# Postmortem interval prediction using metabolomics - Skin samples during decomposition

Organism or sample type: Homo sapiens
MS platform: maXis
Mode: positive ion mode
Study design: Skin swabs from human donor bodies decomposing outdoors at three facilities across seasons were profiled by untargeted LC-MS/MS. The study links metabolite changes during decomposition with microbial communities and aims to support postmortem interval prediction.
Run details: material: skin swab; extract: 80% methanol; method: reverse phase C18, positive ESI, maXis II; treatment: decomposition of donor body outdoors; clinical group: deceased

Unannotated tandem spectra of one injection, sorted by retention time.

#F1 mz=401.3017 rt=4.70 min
129.064 218 | 130.049 399 | 147.078 684 | 214.220 378 | 366.257 210 | 383.219 162 | 383.276 125 | 384.268 180 | 399.239 199 | 401.298 999

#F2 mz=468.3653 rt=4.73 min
170.069 43 | 172.134 87 | 227.129 50 | 233.079 46 | 261.114 163 | 296.255 194 | 350.077 40 | 466.255 44 | 466.349 94 | 468.366 999

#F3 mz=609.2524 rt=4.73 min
227.141 122 | 337.113 71 | 365.137 69 | 369.165 70 | 489.214 88 | 490.202 72 | 549.232 471 | 550.239 97 | 607.336 69 | 609.250 999

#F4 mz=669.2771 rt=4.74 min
227.144 90 | 337.106 281 | 353.190 279 | 358.287 118 | 489.189 112 | 549.221 79 | 609.243 209 | 610.250 68 | 667.453 68 | 669.270 999

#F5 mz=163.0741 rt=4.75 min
131.053 571 | 145.084 999

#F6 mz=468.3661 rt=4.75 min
172.132 180 | 173.139 60 | 227.112 157 | 245.122 95 | 261.109 232 | 326.222 167 | 453.167 52 | 453.253 86 | 465.242 54 | 468.364 999

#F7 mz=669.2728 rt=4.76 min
300.289 999 | 301.287 229 | 337.098 79 | 338.101 71 | 549.205 114 | 549.234 144 | 609.249 226 | 610.265 72 | 667.380 76 | 669.267 761

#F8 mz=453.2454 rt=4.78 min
163.111 185 | 177.092 137 | 199.126 117 | 233.095 128 | 277.171 123 | 291.202 151 | 450.305 193 | 451.232 295 | 451.262 401 | 453.242 999

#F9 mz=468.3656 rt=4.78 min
157.062 73 | 158.114 81 | 172.129 104 | 233.074 88 | 245.145 103 | 251.199 86 | 261.111 174 | 325.156 73 | 326.243 64 | 468.363 999

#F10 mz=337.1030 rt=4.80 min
109.083 17 | 121.064 14 | 145.071 13 | 199.104 19 | 213.039 15 | 317.199 14 | 335.093 23 | 335.186 49 | 335.223 59 | 337.100 999

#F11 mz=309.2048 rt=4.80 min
86.064 658 | 106.080 581 | 111.079 875 | 229.091 891 | 261.142 674 | 273.186 798 | 275.192 999 | 291.187 999 | 293.202 596 | 307.194 960

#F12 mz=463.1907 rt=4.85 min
170.086 56 | 170.124 56 | 233.075 48 | 243.081 51 | 266.199 51 | 269.142 53 | 445.267 47 | 461.245 112 | 461.282 53 | 463.194 999

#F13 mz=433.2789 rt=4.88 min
97.069 189 | 109.104 174 | 136.059 236 | 137.046 230 | 233.119 191 | 266.107 172 | 275.186 170 | 278.172 999 | 295.242 176 | 431.180 198

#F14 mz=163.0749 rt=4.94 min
105.027 312 | 106.038 103 | 163.073 999

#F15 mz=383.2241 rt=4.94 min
135.079 114 | 193.125 107 | 319.223 191 | 320.226 214 | 364.243 114 | 365.233 149 | 365.346 114 | 381.190 186 | 381.327 135 | 383.225 999

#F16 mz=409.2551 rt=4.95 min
148.005 105 | 189.008 122 | 207.114 108 | 227.119 121 | 261.118 121 | 322.150 105 | 351.171 118 | 407.248 234 | 407.321 119 | 409.255 999

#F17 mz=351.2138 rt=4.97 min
100.087 80 | 151.101 81 | 196.137 78 | 207.094 73 | 221.154 81 | 223.087 84 | 335.219 80 | 349.205 193 | 349.235 102 | 351.212 999

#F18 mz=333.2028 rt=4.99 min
141.128 83 | 149.057 347 | 155.145 123 | 163.075 79 | 197.119 80 | 215.133 98 | 219.077 80 | 279.220 226 | 297.242 114 | 333.201 999

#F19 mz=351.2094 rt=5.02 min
119.088 168 | 139.092 84 | 181.084 102 | 181.120 84 | 218.146 90 | 243.209 93 | 248.147 89 | 273.093 85 | 349.199 352 | 351.207 999

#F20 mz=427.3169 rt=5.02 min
101.070 383 | 128.069 388 | 167.106 383 | 181.124 518 | 267.158 430 | 365.237 434 | 408.283 588 | 410.285 411 | 425.260 588 | 427.320 999

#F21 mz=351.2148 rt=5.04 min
96.075 164 | 108.092 178 | 117.092 159 | 119.091 150 | 163.085 150 | 237.044 148 | 307.171 185 | 309.220 164 | 349.201 745 | 351.212 999

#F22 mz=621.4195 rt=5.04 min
307.089 211 | 308.098 140 | 309.206 71 | 319.186 66 | 335.195 72 | 335.222 90 | 337.100 153 | 365.221 55 | 619.383 149 | 621.411 999

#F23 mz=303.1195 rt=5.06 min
97.106 117 | 144.070 102 | 186.113 117 | 209.046 130 | 219.138 110 | 257.104 117 | 267.232 98 | 301.254 144 | 301.296 221 | 303.118 999

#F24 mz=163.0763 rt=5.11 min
105.030 999 | 133.772 363

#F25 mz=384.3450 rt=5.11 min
95.088 103 | 106.050 546 | 109.104 147 | 161.135 110 | 198.216 683 | 253.133 114 | 284.186 106 | 365.237 115 | 368.292 351 | 384.341 999

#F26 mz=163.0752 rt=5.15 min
105.030 276 | 106.043 188 | 163.077 999

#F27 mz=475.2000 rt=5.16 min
149.020 419 | 163.076 999 | 165.131 424 | 181.094 497 | 184.130 404 | 261.115 414 | 263.088 430 | 361.072 502 | 361.101 487 | 415.242 424

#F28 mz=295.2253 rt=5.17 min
93.073 282 | 99.080 490 | 125.095 338 | 151.112 494 | 241.197 325 | 277.169 429 | 277.217 999 | 278.203 405 | 279.233 364 | 293.200 271

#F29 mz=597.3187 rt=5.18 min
102.062 131 | 151.096 101 | 313.142 135 | 409.209 235 | 581.324 198 | 594.293 132 | 594.331 163 | 595.333 507 | 595.411 147 | 597.326 999

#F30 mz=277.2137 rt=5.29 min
97.060 120 | 121.089 112 | 127.112 155 | 131.055 129 | 134.062 117 | 149.090 122 | 218.059 127 | 231.206 119 | 232.206 162 | 277.212 999

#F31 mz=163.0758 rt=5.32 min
81.035 72 | 105.035 432 | 163.073 999

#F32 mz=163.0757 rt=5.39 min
105.030 411 | 163.077 999

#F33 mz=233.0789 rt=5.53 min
91.046 23 | 128.076 24 | 179.148 34 | 217.176 21 | 217.200 26 | 233.080 999

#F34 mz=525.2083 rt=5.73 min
99.082 162 | 168.137 158 | 209.110 200 | 227.132 161 | 281.125 148 | 305.096 229 | 351.220 200 | 409.129 261 | 523.318 488 | 525.209 999

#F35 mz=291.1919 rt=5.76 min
93.067 31 | 119.087 21 | 161.080 22 | 165.121 27 | 181.121 20 | 222.148 20 | 247.200 25 | 275.200 103 | 289.138 23 | 291.189 999

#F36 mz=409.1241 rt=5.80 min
220.146 641 | 235.116 591 | 238.181 666 | 247.156 691 | 251.186 541 | 277.219 999 | 407.124 633 | 407.163 658 | 407.260 658 | 409.119 891

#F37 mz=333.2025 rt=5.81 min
105.033 21 | 149.019 21 | 149.061 473 | 150.059 35 | 313.286 12 | 315.112 20 | 316.133 12 | 331.109 17 | 331.178 57 | 333.202 999

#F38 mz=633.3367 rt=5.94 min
318.240 129 | 335.203 120 | 337.104 988 | 337.241 61 | 338.105 228 | 353.203 76 | 365.132 999 | 366.133 166 | 613.405 55 | 631.348 78

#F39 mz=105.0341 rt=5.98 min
105.013 199 | 105.034 999

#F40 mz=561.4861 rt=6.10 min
245.130 80 | 261.195 75 | 279.224 126 | 281.223 69 | 293.208 86 | 307.274 71 | 315.213 68 | 321.286 74 | 559.380 135 | 561.485 999

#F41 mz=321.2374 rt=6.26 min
97.103 43 | 232.149 55 | 256.198 42 | 263.100 38 | 263.231 59 | 264.213 39 | 303.234 40 | 304.184 62 | 319.312 54 | 321.237 999

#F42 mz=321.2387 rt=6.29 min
97.101 84 | 99.084 54 | 151.075 73 | 207.178 63 | 258.168 64 | 304.181 120 | 304.228 58 | 319.164 99 | 319.221 999 | 319.305 156

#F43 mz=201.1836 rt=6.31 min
103.073 259 | 109.098 131 | 182.013 189 | 183.102 116 | 201.182 999

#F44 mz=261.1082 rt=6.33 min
95.026 75 | 123.117 58 | 149.132 67 | 161.136 80 | 162.085 58 | 179.004 49 | 203.148 72 | 215.175 64 | 217.190 53 | 261.110 999

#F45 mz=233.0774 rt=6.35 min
95.084 47 | 138.142 40 | 215.020 74 | 233.079 999

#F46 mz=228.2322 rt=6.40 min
105.038 71 | 109.109 63 | 169.134 105 | 179.037 69 | 186.111 35 | 210.125 112 | 228.235 999

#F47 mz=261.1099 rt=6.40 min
107.075 666 | 133.108 999 | 161.139 760 | 183.137 693 | 194.838 147 | 243.118 973 | 243.232 799

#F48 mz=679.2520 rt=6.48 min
130.051 72 | 148.061 110 | 261.215 51 | 337.106 353 | 338.102 92 | 365.135 999 | 366.139 221 | 379.277 73 | 386.291 376 | 677.434 129

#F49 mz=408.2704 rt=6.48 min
85.099 224 | 111.119 189 | 133.083 574 | 134.095 292 | 177.109 194 | 179.176 163 | 221.190 194 | 240.146 168 | 347.200 189 | 408.267 999

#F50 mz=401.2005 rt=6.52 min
163.075 430 | 164.077 117 | 169.012 519 | 187.023 526 | 197.009 249 | 215.015 444 | 243.088 121 | 271.079 880 | 299.146 193 | 399.302 999

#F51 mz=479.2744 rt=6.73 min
193.065 270 | 219.006 999 | 275.055 192 | 283.177 168 | 349.142 265 | 405.206 544 | 423.215 164 | 465.378 494 | 477.325 323 | 479.276 778

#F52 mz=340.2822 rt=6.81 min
105.033 410 | 163.070 688 | 262.230 268 | 263.236 288 | 275.174 228 | 293.209 271 | 295.217 228 | 298.281 304 | 338.102 645 | 340.279 999

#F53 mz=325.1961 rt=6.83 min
137.128 20 | 146.944 24 | 173.135 28 | 178.165 37 | 263.265 31 | 269.142 40 | 291.271 26 | 306.230 32 | 309.223 27 | 325.194 999

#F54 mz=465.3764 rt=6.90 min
89.056 228 | 133.088 346 | 177.115 197 | 183.207 141 | 271.259 185 | 277.215 128 | 283.172 826 | 463.208 158 | 463.326 223 | 465.370 999

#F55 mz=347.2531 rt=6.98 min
103.036 102 | 134.116 62 | 151.086 53 | 165.084 60 | 187.128 66 | 313.068 73 | 328.260 60 | 331.243 66 | 345.279 74 | 347.250 999

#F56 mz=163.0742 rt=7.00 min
105.036 999 | 106.033 80 | 122.097 190

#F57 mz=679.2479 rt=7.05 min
195.106 46 | 295.217 37 | 337.105 480 | 338.100 135 | 365.133 999 | 366.135 218 | 676.472 36 | 677.327 50 | 677.456 287 | 677.485 356

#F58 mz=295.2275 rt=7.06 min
127.057 204 | 147.116 304 | 163.102 295 | 183.142 255 | 189.111 253 | 245.226 241 | 259.196 211 | 263.242 488 | 277.213 999 | 279.232 592

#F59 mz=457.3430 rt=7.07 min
110.072 427 | 189.056 999 | 265.240 520 | 325.128 456 | 325.291 624 | 411.325 439 | 437.294 745 | 438.316 502 | 455.317 831 | 455.398 427

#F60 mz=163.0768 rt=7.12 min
105.037 707 | 163.074 999
